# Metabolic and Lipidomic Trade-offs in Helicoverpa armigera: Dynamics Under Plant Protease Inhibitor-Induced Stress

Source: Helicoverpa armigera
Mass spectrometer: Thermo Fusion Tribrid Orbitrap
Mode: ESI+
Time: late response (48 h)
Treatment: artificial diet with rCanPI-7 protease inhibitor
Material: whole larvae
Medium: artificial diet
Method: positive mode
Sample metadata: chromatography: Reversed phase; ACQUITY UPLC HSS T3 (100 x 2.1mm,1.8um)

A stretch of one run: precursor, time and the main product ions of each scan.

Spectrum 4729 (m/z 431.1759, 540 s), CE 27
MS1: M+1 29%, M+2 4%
x=431.246 | y=1
x=431.176 | y=100
x=431.106 | y=1

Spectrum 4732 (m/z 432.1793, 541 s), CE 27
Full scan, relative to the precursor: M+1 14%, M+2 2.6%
x=432.248 | y=1
x=432.179 | y=100
x=432.123 | y=1
x=432.110 | y=1

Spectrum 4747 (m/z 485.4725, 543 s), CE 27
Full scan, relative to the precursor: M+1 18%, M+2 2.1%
x=485.472 | y=100
x=312.296 | y=8
x=311.292 | y=4
x=284.264 | y=6
x=283.261 | y=5
x=257.265 | y=7
x=256.262 | y=6
x=256.234 | y=5
x=255.230 | y=4
x=229.234 | y=6
x=228.231 | y=7
x=201.203 | y=6
x=200.200 | y=9
x=133.100 | y=3

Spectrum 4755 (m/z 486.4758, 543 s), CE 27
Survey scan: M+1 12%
x=486.475 | y=100
x=313.299 | y=6
x=312.296 | y=5
x=285.268 | y=4
x=284.265 | y=5
x=258.268 | y=4
x=257.265 | y=6
x=256.262 | y=3
x=256.234 | y=5
x=229.234 | y=6
x=228.231 | y=5
x=201.203 | y=6
x=200.200 | y=5
x=133.100 | y=4

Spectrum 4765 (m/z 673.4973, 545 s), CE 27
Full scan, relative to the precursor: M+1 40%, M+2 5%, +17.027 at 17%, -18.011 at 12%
x=673.496 | y=100
x=393.258 | y=2
x=391.243 | y=5
x=377.263 | y=1
x=375.247 | y=2
x=339.286 | y=1
x=337.233 | y=4
x=335.217 | y=12
x=321.238 | y=1
x=319.222 | y=1
x=184.072 | y=37
x=133.085 | y=1
x=89.059 | y=1
x=86.096 | y=1

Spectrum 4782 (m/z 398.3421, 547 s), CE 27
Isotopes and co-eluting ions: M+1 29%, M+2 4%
x=398.342 | y=100
x=382.311 | y=14
x=381.370 | y=66
x=354.315 | y=2
x=314.249 | y=2
x=149.022 | y=3
x=123.116 | y=2
x=109.100 | y=2
x=97.101 | y=1
x=95.085 | y=4
x=83.085 | y=2

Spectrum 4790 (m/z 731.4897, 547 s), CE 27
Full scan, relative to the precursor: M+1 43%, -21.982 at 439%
x=731.486 | y=100
x=590.481 | y=6
x=451.250 | y=32
x=451.217 | y=2
x=409.742 | y=2
x=195.186 | y=2
x=184.072 | y=29
x=166.822 | y=2
x=142.038 | y=2

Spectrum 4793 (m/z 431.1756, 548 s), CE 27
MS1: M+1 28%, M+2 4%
x=431.175 | y=100
x=226.950 | y=1
x=158.963 | y=1
x=90.976 | y=1

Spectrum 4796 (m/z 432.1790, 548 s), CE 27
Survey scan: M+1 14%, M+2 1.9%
x=432.179 | y=100
x=173.504 | y=1

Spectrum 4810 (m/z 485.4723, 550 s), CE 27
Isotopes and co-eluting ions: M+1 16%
x=485.472 | y=100
x=312.295 | y=8
x=311.292 | y=4
x=284.264 | y=7
x=283.261 | y=4
x=257.265 | y=7
x=256.261 | y=6
x=256.233 | y=6
x=255.230 | y=5
x=229.234 | y=6
x=228.230 | y=7
x=201.203 | y=6
x=200.199 | y=9
x=133.100 | y=5

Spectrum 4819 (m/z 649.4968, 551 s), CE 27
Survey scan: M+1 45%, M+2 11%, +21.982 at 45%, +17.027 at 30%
x=649.497 | y=100
x=407.289 | y=1
x=393.258 | y=7
x=367.257 | y=1
x=337.232 | y=19
x=313.272 | y=1
x=261.219 | y=2
x=184.072 | y=13
x=147.075 | y=7
x=130.049 | y=9
x=129.065 | y=8
x=101.070 | y=1
x=84.044 | y=1
x=83.060 | y=1

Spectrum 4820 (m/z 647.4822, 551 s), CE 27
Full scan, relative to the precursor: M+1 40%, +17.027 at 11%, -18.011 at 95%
x=647.481 | y=100
x=640.745 | y=1
x=507.361 | y=1
x=488.441 | y=3
x=488.409 | y=1
x=391.242 | y=8
x=335.217 | y=15
x=313.272 | y=1
x=224.276 | y=1
x=206.189 | y=3
x=191.895 | y=1
x=184.072 | y=28
x=130.049 | y=1
x=86.096 | y=1

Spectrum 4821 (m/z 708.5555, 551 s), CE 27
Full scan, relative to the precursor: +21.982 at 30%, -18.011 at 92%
x=640.456 | y=42
x=407.287 | y=16
x=358.203 | y=16
x=357.199 | y=20
x=279.230 | y=19
x=262.223 | y=41
x=261.219 | y=34
x=243.209 | y=16
x=148.079 | y=16
x=147.075 | y=100
x=130.049 | y=84
x=129.065 | y=93
x=84.044 | y=21
x=83.060 | y=18

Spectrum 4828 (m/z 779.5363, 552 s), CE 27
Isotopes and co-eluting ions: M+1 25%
x=185.076 | y=13
x=184.072 | y=100
x=86.096 | y=3

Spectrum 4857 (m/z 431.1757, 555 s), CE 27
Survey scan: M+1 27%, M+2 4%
x=431.176 | y=100
x=226.950 | y=1
x=167.069 | y=1
x=158.963 | y=2
x=90.976 | y=1

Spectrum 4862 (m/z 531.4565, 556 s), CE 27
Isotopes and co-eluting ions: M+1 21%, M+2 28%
x=496.402 | y=50
x=414.254 | y=53
x=342.305 | y=44
x=332.345 | y=48
x=257.718 | y=49
x=149.131 | y=83
x=138.155 | y=46
x=136.907 | y=47
x=121.101 | y=46
x=109.100 | y=79
x=107.085 | y=47
x=97.064 | y=53
x=95.085 | y=100
x=81.069 | y=53

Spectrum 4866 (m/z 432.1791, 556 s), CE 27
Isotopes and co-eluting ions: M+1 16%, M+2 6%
x=432.179 | y=100
x=173.503 | y=2
x=133.085 | y=1
x=89.059 | y=1

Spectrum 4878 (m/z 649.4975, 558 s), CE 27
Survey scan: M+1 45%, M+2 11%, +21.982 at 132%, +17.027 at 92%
x=649.497 | y=100
x=393.258 | y=8
x=367.257 | y=1
x=337.232 | y=13
x=313.271 | y=1
x=293.209 | y=1
x=261.219 | y=1
x=203.178 | y=1
x=184.072 | y=7
x=147.075 | y=3
x=130.049 | y=6
x=129.065 | y=5
x=121.100 | y=1
x=101.070 | y=1

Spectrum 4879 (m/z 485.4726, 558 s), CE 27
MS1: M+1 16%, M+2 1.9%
x=485.472 | y=100
x=312.296 | y=7
x=311.292 | y=3
x=284.264 | y=6
x=283.261 | y=4
x=257.265 | y=7
x=256.261 | y=6
x=256.234 | y=5
x=255.230 | y=5
x=229.234 | y=6
x=228.231 | y=7
x=201.203 | y=5
x=200.199 | y=8
x=133.100 | y=9

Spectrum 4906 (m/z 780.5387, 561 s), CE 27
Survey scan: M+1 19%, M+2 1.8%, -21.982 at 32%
x=639.491 | y=5
x=186.076 | y=8
x=185.075 | y=21
x=184.072 | y=100
x=124.999 | y=2
x=86.096 | y=3

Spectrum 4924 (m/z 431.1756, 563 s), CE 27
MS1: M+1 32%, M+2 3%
x=431.175 | y=100
x=226.950 | y=2
x=167.069 | y=1
x=158.963 | y=5
x=90.976 | y=3

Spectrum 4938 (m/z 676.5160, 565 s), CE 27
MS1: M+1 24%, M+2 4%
x=676.515 | y=100
x=394.262 | y=3
x=393.258 | y=3
x=340.290 | y=1
x=339.287 | y=1
x=338.236 | y=7
x=337.233 | y=8
x=186.076 | y=1
x=185.076 | y=2
x=184.072 | y=6
x=130.049 | y=1
x=129.065 | y=1

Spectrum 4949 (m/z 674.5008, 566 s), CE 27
x=674.500 | y=13
x=185.075 | y=15
x=184.072 | y=100
x=86.096 | y=2

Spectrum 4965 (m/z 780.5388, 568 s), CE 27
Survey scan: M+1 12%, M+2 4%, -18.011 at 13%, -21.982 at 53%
x=639.492 | y=4
x=186.076 | y=6
x=185.076 | y=17
x=184.072 | y=100
x=86.096 | y=3

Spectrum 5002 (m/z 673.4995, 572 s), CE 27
x=673.497 | y=15
x=335.217 | y=2
x=184.072 | y=100
x=86.096 | y=2

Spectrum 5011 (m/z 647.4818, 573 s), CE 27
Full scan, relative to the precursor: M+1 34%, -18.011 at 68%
x=647.481 | y=100
x=391.243 | y=7
x=335.217 | y=12
x=313.271 | y=1
x=184.072 | y=4

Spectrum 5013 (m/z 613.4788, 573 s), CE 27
x=613.479 | y=20
x=312.324 | y=71
x=296.228 | y=17
x=295.225 | y=18
x=284.293 | y=100
x=278.218 | y=16
x=277.214 | y=55
x=195.137 | y=17
x=179.142 | y=49
x=174.119 | y=13
x=173.116 | y=41
x=155.106 | y=34
x=135.116 | y=16
x=109.101 | y=14

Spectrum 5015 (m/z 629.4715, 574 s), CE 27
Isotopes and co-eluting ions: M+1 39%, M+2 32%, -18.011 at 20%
x=629.470 | y=100
x=349.232 | y=18
x=347.217 | y=8
x=331.221 | y=2
x=319.222 | y=2
x=293.207 | y=6
x=291.192 | y=2
x=249.144 | y=5
x=209.113 | y=1
x=148.855 | y=1
x=148.846 | y=2
x=148.836 | y=1
x=133.085 | y=3
x=89.059 | y=1

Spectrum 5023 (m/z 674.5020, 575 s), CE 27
x=674.500 | y=18
x=185.076 | y=15
x=184.072 | y=100
x=86.096 | y=2

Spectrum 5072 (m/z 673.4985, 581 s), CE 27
x=673.497 | y=13
x=184.072 | y=100
x=86.096 | y=2

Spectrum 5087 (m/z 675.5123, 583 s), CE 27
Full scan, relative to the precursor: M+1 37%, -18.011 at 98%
x=675.512 | y=100
x=393.259 | y=5
x=339.287 | y=1
x=337.233 | y=12
x=186.076 | y=5
x=185.076 | y=13
x=184.072 | y=52
x=86.096 | y=1
x=75.059 | y=1
x=75.056 | y=3

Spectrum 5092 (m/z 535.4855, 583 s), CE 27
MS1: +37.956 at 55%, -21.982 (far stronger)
x=535.485 | y=100
x=285.296 | y=2
x=284.293 | y=1
x=257.265 | y=34
x=256.262 | y=34

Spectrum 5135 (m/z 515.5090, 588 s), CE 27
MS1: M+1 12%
x=515.510 | y=100
x=313.299 | y=1
x=312.296 | y=1
x=286.271 | y=5
x=285.267 | y=9
x=284.265 | y=7
x=283.261 | y=2
x=259.271 | y=4
x=258.268 | y=10
x=257.265 | y=10
x=256.262 | y=4
x=230.237 | y=1
x=229.234 | y=1
x=228.231 | y=1

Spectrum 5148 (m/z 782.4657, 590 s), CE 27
x=782.468 | y=3
x=186.076 | y=8
x=185.075 | y=23
x=184.072 | y=100
x=86.096 | y=3

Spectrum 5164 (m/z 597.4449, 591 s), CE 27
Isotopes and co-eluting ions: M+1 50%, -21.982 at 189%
x=597.445 | y=84
x=497.358 | y=4
x=319.222 | y=3
x=317.206 | y=100
x=303.227 | y=3
x=299.196 | y=4
x=280.233 | y=13
x=279.230 | y=14
x=137.132 | y=3
x=123.116 | y=3
x=121.100 | y=2
x=109.101 | y=5
x=95.085 | y=9
x=81.069 | y=6

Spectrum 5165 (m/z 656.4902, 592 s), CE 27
x=656.490 | y=100
x=613.436 | y=6
x=533.469 | y=2
x=515.459 | y=12
x=424.072 | y=1
x=376.252 | y=5
x=375.248 | y=7
x=338.274 | y=2
x=337.271 | y=1
x=327.287 | y=1
x=320.226 | y=9
x=319.222 | y=12
x=164.007 | y=3
x=120.965 | y=1

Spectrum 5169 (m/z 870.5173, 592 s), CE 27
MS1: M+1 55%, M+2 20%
x=802.530 | y=45
x=743.457 | y=48
x=619.465 | y=100
x=597.484 | y=14
x=146.981 | y=31
x=86.096 | y=11

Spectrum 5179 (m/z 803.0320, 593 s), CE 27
x=744.461 | y=6
x=743.458 | y=23
x=620.469 | y=22
x=619.466 | y=100
x=598.488 | y=4
x=597.484 | y=19
x=465.235 | y=2
x=463.219 | y=2
x=184.072 | y=13
x=146.981 | y=60
x=86.096 | y=16

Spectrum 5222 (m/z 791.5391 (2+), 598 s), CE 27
x=803.534 | y=4
x=802.530 | y=20
x=781.554 | y=3
x=780.548 | y=10
x=744.462 | y=5
x=743.457 | y=19
x=620.467 | y=5
x=619.465 | y=33
x=597.483 | y=4
x=575.500 | y=3
x=184.072 | y=100
x=173.500 | y=11
x=146.981 | y=11
x=86.096 | y=6

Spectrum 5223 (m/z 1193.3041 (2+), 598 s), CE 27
x=804.539 | y=9
x=803.534 | y=62
x=802.530 | y=89
x=745.468 | y=6
x=744.461 | y=41
x=743.457 | y=75
x=621.475 | y=10
x=620.469 | y=57
x=619.466 | y=100
x=598.489 | y=8
x=597.487 | y=11
x=173.502 | y=9
x=146.981 | y=41
x=86.096 | y=15

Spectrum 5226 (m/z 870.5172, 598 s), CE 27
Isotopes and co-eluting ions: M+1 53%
x=802.530 | y=47
x=743.457 | y=45
x=619.465 | y=100
x=597.483 | y=15
x=146.981 | y=31
x=86.096 | y=10

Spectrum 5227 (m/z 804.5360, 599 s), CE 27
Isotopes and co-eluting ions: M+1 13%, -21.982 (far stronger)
x=804.537 | y=7
x=745.464 | y=10
x=621.472 | y=35
x=620.469 | y=11
x=619.465 | y=4
x=599.490 | y=7
x=184.072 | y=100
x=147.984 | y=2
x=146.981 | y=22
x=86.096 | y=9

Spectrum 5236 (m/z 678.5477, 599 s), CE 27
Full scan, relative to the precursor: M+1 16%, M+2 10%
x=187.080 | y=3
x=186.076 | y=25
x=185.075 | y=27
x=184.072 | y=100
x=86.096 | y=3

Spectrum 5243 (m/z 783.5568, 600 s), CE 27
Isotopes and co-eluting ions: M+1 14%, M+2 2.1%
x=187.080 | y=3
x=186.076 | y=23
x=185.076 | y=34
x=184.072 | y=100
x=124.999 | y=2
x=86.096 | y=4

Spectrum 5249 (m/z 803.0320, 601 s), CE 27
x=744.461 | y=6
x=743.458 | y=22
x=620.469 | y=22
x=619.466 | y=100
x=598.487 | y=4
x=597.484 | y=18
x=465.235 | y=2
x=463.219 | y=3
x=184.072 | y=24
x=146.981 | y=58
x=86.096 | y=16

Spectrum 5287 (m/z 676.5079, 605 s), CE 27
x=517.477 | y=3
x=206.189 | y=2
x=185.075 | y=15
x=184.072 | y=100
x=86.096 | y=2

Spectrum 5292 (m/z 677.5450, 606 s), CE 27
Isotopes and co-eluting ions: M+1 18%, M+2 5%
x=518.481 | y=4
x=186.076 | y=13
x=185.076 | y=30
x=184.072 | y=100
x=147.076 | y=3
x=130.049 | y=4
x=129.065 | y=3
x=86.096 | y=3

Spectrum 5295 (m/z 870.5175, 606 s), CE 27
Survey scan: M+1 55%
x=802.530 | y=43
x=743.457 | y=45
x=619.465 | y=100
x=597.484 | y=14
x=463.221 | y=2
x=184.072 | y=2
x=146.981 | y=37
x=86.096 | y=10

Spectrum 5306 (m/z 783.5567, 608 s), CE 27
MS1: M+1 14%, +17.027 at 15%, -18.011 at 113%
x=187.080 | y=2
x=186.076 | y=18
x=185.076 | y=31
x=184.072 | y=100
x=124.999 | y=2
x=86.096 | y=4

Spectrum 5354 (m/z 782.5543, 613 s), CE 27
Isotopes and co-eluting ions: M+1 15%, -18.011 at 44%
x=186.076 | y=7
x=185.076 | y=19
x=184.072 | y=100
x=86.096 | y=3

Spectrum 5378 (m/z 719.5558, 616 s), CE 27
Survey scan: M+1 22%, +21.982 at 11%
x=186.076 | y=11
x=185.076 | y=25
x=184.072 | y=100
x=86.096 | y=3

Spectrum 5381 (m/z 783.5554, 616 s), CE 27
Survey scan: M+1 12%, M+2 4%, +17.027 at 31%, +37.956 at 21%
x=186.076 | y=12
x=185.075 | y=24
x=184.072 | y=100
x=86.096 | y=4

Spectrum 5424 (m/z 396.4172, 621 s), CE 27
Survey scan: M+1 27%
x=396.417 | y=100
x=228.231 | y=2

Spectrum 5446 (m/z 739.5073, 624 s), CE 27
x=680.458 | y=11
x=599.499 | y=76
x=598.487 | y=100
x=597.484 | y=7
x=556.466 | y=14
x=314.275 | y=5
x=313.271 | y=7
x=263.235 | y=8
x=184.072 | y=6
x=123.116 | y=4
x=121.100 | y=5
x=109.101 | y=6
x=95.085 | y=11
x=81.069 | y=11

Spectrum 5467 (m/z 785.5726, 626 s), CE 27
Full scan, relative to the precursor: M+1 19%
x=187.080 | y=3
x=186.076 | y=25
x=185.075 | y=35
x=184.072 | y=100
x=124.999 | y=2
x=86.096 | y=4

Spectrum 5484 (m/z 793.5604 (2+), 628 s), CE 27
x=805.549 | y=4
x=804.546 | y=22
x=782.565 | y=11
x=746.476 | y=3
x=745.473 | y=20
x=622.485 | y=5
x=621.481 | y=33
x=599.499 | y=4
x=184.072 | y=100
x=146.981 | y=11
x=86.096 | y=6

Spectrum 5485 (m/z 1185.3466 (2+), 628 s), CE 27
x=806.552 | y=3
x=805.549 | y=19
x=804.546 | y=26
x=783.568 | y=8
x=782.564 | y=14
x=746.476 | y=10
x=745.472 | y=16
x=622.484 | y=14
x=621.481 | y=23
x=185.076 | y=5
x=184.072 | y=100
x=173.497 | y=3
x=146.981 | y=10
x=86.096 | y=7

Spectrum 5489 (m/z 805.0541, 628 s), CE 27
x=746.476 | y=6
x=745.473 | y=26
x=622.485 | y=22
x=621.481 | y=100
x=600.503 | y=4
x=599.499 | y=20
x=465.235 | y=5
x=184.072 | y=3
x=146.981 | y=62
x=86.096 | y=16

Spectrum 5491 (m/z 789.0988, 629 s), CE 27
x=603.526 | y=11
x=602.521 | y=8
x=599.499 | y=6
x=557.529 | y=3
x=335.213 | y=3
x=264.835 | y=3
x=239.974 | y=3
x=187.080 | y=12
x=186.077 | y=27
x=185.076 | y=24
x=184.072 | y=100
x=119.887 | y=3
x=95.085 | y=3
x=86.096 | y=6

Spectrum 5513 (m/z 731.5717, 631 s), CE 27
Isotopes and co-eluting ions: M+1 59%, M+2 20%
x=185.075 | y=4
x=184.072 | y=100
x=86.096 | y=3

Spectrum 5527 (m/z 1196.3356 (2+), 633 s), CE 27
x=806.551 | y=13
x=805.550 | y=68
x=804.546 | y=100
x=747.480 | y=8
x=746.477 | y=38
x=745.473 | y=66
x=623.486 | y=9
x=622.484 | y=45
x=621.481 | y=98
x=600.502 | y=6
x=599.499 | y=14
x=198.087 | y=5
x=146.981 | y=30
x=86.096 | y=14

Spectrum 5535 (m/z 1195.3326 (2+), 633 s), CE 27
x=805.550 | y=17
x=804.546 | y=100
x=746.477 | y=9
x=745.473 | y=65
x=622.484 | y=9
x=621.481 | y=78
x=599.499 | y=8
x=260.171 | y=3
x=259.167 | y=8
x=173.505 | y=6
x=173.495 | y=5
x=146.981 | y=19
x=89.396 | y=3
x=86.096 | y=10

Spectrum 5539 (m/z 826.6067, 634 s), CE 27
x=782.565 | y=8
x=184.072 | y=100
x=86.096 | y=2

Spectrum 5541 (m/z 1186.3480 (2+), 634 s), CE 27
x=806.552 | y=12
x=805.549 | y=20
x=804.546 | y=15
x=784.572 | y=7
x=783.567 | y=10
x=746.476 | y=15
x=745.473 | y=11
x=623.488 | y=9
x=622.483 | y=18
x=621.481 | y=17
x=185.076 | y=13
x=184.072 | y=100
x=146.981 | y=12
x=86.096 | y=8

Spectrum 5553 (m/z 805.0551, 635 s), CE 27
x=746.477 | y=6
x=745.473 | y=26
x=622.485 | y=21
x=621.481 | y=100
x=600.503 | y=4
x=599.500 | y=21
x=465.235 | y=5
x=146.981 | y=60
x=86.096 | y=16

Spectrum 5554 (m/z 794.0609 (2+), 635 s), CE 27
x=805.550 | y=8
x=804.546 | y=20
x=783.568 | y=4
x=782.565 | y=9
x=746.477 | y=6
x=745.473 | y=15
x=622.485 | y=10
x=621.481 | y=27
x=599.500 | y=4
x=185.076 | y=4
x=184.072 | y=100
x=146.981 | y=11
x=86.096 | y=6

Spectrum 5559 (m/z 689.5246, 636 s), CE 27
x=184.072 | y=100
x=86.096 | y=2

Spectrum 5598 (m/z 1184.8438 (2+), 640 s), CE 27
x=805.550 | y=13
x=804.546 | y=37
x=783.567 | y=6
x=782.564 | y=19
x=746.476 | y=7
x=745.473 | y=20
x=622.484 | y=8
x=621.481 | y=28
x=599.499 | y=4
x=185.076 | y=3
x=184.072 | y=100
x=173.500 | y=4
x=146.981 | y=10
x=86.096 | y=7

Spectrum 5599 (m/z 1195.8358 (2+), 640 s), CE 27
x=805.549 | y=35
x=804.546 | y=100
x=746.475 | y=20
x=745.473 | y=62
x=732.414 | y=29
x=730.289 | y=35
x=729.286 | y=30
x=676.352 | y=24
x=675.348 | y=21
x=622.484 | y=25
x=621.481 | y=85
x=564.227 | y=32
x=563.224 | y=37
x=146.981 | y=25

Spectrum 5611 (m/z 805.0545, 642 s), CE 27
x=746.476 | y=6
x=745.473 | y=25
x=622.485 | y=21
x=621.481 | y=100
x=600.503 | y=4
x=599.500 | y=21
x=465.235 | y=4
x=146.981 | y=59
x=86.096 | y=15

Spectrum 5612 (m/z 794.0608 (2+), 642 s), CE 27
x=805.549 | y=8
x=804.546 | y=19
x=783.568 | y=3
x=782.564 | y=9
x=746.476 | y=6
x=745.473 | y=15
x=622.484 | y=9
x=621.481 | y=26
x=599.499 | y=4
x=185.076 | y=4
x=184.072 | y=100
x=146.981 | y=10
x=86.096 | y=6

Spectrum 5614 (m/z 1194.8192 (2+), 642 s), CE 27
x=899.597 | y=15
x=843.535 | y=18
x=841.410 | y=16
x=804.546 | y=29
x=787.473 | y=19
x=785.348 | y=44
x=745.473 | y=17
x=731.410 | y=73
x=729.286 | y=94
x=675.348 | y=65
x=621.481 | y=22
x=619.286 | y=60
x=563.224 | y=100
x=219.173 | y=8

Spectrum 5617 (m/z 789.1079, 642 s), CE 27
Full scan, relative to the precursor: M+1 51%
x=656.951 | y=2
x=604.534 | y=8
x=603.530 | y=20
x=599.501 | y=3
x=537.883 | y=2
x=265.249 | y=3
x=188.081 | y=2
x=187.080 | y=4
x=186.077 | y=14
x=185.076 | y=15
x=184.072 | y=100
x=151.819 | y=2
x=95.085 | y=3
x=86.096 | y=3

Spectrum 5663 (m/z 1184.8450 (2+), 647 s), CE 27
x=805.550 | y=14
x=804.546 | y=37
x=783.567 | y=6
x=782.565 | y=18
x=746.477 | y=8
x=745.473 | y=22
x=622.485 | y=8
x=621.481 | y=30
x=599.499 | y=5
x=185.075 | y=3
x=184.072 | y=100
x=173.500 | y=5
x=146.981 | y=11
x=86.096 | y=7

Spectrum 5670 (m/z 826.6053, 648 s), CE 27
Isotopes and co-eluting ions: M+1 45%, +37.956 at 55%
x=782.565 | y=7
x=184.072 | y=100
x=86.096 | y=3

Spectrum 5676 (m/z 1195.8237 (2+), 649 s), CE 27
x=805.549 | y=37
x=804.546 | y=100
x=745.473 | y=67
x=732.414 | y=32
x=731.411 | y=22
x=730.289 | y=39
x=729.286 | y=28
x=676.352 | y=28
x=675.348 | y=22
x=622.484 | y=23
x=621.481 | y=81
x=564.227 | y=28
x=563.224 | y=39
x=146.981 | y=26

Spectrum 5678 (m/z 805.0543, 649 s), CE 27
x=746.477 | y=6
x=745.474 | y=25
x=622.485 | y=21
x=621.482 | y=100
x=600.504 | y=4
x=599.500 | y=20
x=465.235 | y=5
x=146.981 | y=60
x=86.096 | y=15

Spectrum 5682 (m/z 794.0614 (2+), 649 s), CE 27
x=805.550 | y=7
x=804.546 | y=18
x=782.565 | y=8
x=746.477 | y=6
x=745.473 | y=15
x=734.477 | y=7
x=622.485 | y=9
x=621.481 | y=25
x=610.485 | y=9
x=604.534 | y=21
x=599.499 | y=4
x=184.072 | y=100
x=146.981 | y=14
x=86.096 | y=8

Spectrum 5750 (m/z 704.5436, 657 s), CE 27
x=185.075 | y=15
x=184.072 | y=100
x=86.096 | y=2

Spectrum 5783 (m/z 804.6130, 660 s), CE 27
x=745.473 | y=26
x=621.481 | y=100
x=599.499 | y=21
x=465.235 | y=4
x=197.079 | y=20
x=184.072 | y=21
x=146.981 | y=50
x=86.096 | y=13

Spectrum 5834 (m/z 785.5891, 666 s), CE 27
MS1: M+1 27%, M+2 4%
x=185.075 | y=13
x=184.073 | y=100
x=86.096 | y=3

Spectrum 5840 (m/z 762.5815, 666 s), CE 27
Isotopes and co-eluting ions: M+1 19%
x=762.577 | y=3
x=187.080 | y=11
x=186.076 | y=45
x=185.076 | y=44
x=184.072 | y=100
x=124.999 | y=2
x=86.096 | y=4

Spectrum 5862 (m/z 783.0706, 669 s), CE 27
x=185.075 | y=2
x=184.072 | y=100
x=86.096 | y=3

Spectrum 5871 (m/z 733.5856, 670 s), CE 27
x=185.076 | y=11
x=184.072 | y=100
x=86.096 | y=2

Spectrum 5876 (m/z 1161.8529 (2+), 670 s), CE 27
x=806.561 | y=13
x=784.579 | y=6
x=781.548 | y=8
x=780.546 | y=24
x=759.570 | y=5
x=758.565 | y=15
x=747.488 | y=6
x=721.473 | y=12
x=623.496 | y=8
x=597.481 | y=16
x=184.072 | y=100
x=173.498 | y=6
x=146.981 | y=12
x=86.096 | y=7

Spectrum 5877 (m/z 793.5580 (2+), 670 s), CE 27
x=806.562 | y=66
x=780.546 | y=78
x=747.489 | y=64
x=721.473 | y=61
x=623.497 | y=97
x=604.534 | y=33
x=601.515 | y=18
x=598.485 | y=20
x=597.481 | y=100
x=575.499 | y=17
x=184.072 | y=39
x=173.502 | y=25
x=146.981 | y=87
x=86.096 | y=26

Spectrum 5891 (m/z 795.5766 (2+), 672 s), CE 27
x=807.565 | y=5
x=806.562 | y=24
x=785.583 | y=2
x=784.580 | y=11
x=748.492 | y=4
x=747.488 | y=18
x=624.500 | y=5
x=623.497 | y=27
x=601.514 | y=5
x=185.075 | y=2
x=184.072 | y=100
x=173.500 | y=2
x=146.981 | y=12
x=86.096 | y=6

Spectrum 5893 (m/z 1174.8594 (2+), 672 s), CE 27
x=807.565 | y=8
x=806.562 | y=24
x=785.584 | y=4
x=784.580 | y=12
x=781.552 | y=5
x=780.546 | y=11
x=758.563 | y=6
x=747.488 | y=13
x=721.473 | y=7
x=623.497 | y=16
x=597.481 | y=9
x=184.072 | y=100
x=146.981 | y=10
x=86.096 | y=7

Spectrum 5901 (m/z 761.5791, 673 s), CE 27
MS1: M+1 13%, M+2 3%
x=761.574 | y=3
x=187.080 | y=3
x=186.076 | y=25
x=185.076 | y=35
x=184.072 | y=100
x=86.096 | y=3

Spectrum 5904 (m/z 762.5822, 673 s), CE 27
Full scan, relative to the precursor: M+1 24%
x=762.576 | y=3
x=187.080 | y=10
x=186.076 | y=45
x=185.076 | y=43
x=184.072 | y=100
x=86.096 | y=5

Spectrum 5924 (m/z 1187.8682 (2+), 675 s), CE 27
x=807.564 | y=15
x=806.562 | y=34
x=785.583 | y=7
x=784.579 | y=21
x=748.493 | y=7
x=747.488 | y=19
x=624.500 | y=7
x=623.497 | y=25
x=601.515 | y=4
x=185.076 | y=4
x=184.072 | y=100
x=173.499 | y=6
x=146.981 | y=12
x=86.096 | y=7
